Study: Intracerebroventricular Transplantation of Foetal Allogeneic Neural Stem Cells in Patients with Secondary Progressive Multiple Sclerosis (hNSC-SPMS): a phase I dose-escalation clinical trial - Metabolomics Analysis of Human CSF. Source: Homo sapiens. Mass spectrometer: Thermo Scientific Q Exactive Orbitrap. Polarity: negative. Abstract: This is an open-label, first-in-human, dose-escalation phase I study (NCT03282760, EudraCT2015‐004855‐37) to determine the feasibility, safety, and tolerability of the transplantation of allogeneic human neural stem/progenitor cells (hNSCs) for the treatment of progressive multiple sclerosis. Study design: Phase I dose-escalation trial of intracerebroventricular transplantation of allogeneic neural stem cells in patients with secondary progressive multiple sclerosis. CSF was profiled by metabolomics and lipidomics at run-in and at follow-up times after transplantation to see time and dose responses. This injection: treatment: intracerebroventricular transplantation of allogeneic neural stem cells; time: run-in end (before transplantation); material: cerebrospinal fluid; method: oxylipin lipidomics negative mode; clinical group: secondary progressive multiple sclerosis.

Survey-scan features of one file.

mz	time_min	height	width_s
142.0147	6.56	2.1e4	6
256.1301	6.56	2.0e4	8
228.0775	6.56	2.0e4	9
224.1286	6.57	2.5e4	48
155.0897	6.57	2.2e4	5
215.0568	6.57	2.0e4	4
193.0724	6.58	2.3e4	13
257.1043	6.59	2.7e4	5
176.0709	6.59	2.4e4	10
120.0079	6.59	2.3e4	13
117.0081	6.59	2.1e4	2
108.0077	6.59	2.0e4	23
411.1580	6.59	2.3e4	27
272.1506	6.60	2.3e4	9
168.0194	6.60	2.1e4	13
172.0381	6.61	2.1e4	5
258.1354	6.61	2.1e4	4
114.0184	6.61	1.9e4	4
145.0585	6.62	2.2e4	3
141.0546	6.63	2.0e4	9
249.9780	6.63	2.7e4	20
194.0465	6.64	2.1e4	7
186.0413	6.66	2.6e4	8
213.1239	6.67	2.2e4	4
225.0885	6.67	2.1e4	2
224.0311	6.68	5.9e4	4
129.0320	6.68	5.2e4	17
180.0560	6.69	2.2e4	5
154.0275	6.69	2.2e4	9
189.0410	6.70	2.2e4	18
214.0616	6.70	1.9e4	12
201.0663	6.71	2.5e4	23
178.0866	6.71	2.5e4	48
113.0231	6.71	2.2e4	12
215.0821	6.71	2.0e4	6
208.0973	6.75	2.4e4	23
224.1036	6.75	2.3e4	5
263.1514	6.75	2.3e4	21
272.1505	6.76	2.2e4	8
154.0275	6.77	2.0e4	6
159.0401	6.77	3.6e4	18
112.0754	6.77	2.2e4	6
262.1197	6.77	2.1e4	6
108.0077	6.77	2.1e4	9
155.0897	6.77	2.1e4	7
143.0477	6.78	2.0e4	4
226.1193	6.78	2.0e4	8
215.0569	6.79	2.2e4	5
163.0696	6.81	2.1e4	21
272.1505	6.81	2.1e4	2
172.0381	6.84	2.0e4	7
132.0320	6.84	1.9e4	6
184.0873	6.84	1.9e4	3
463.2339	6.85	2.3e4	12
214.1084	6.85	2.0e4	3
113.0231	6.86	2.0e4	4
193.0724	6.86	2.0e4	4
215.0570	6.86	2.2e4	2
169.0147	6.88	2.0e4	4
151.0613	6.89	2.7e4	16
224.1287	6.91	2.0e4	2
174.0412	6.92	2.4e4	12
119.0431	6.93	2.2e4	12
162.0188	6.94	2.1e4	4
171.1130	6.94	2.2e4	5
256.1301	6.94	2.0e4	3
193.0724	6.95	2.1e4	4
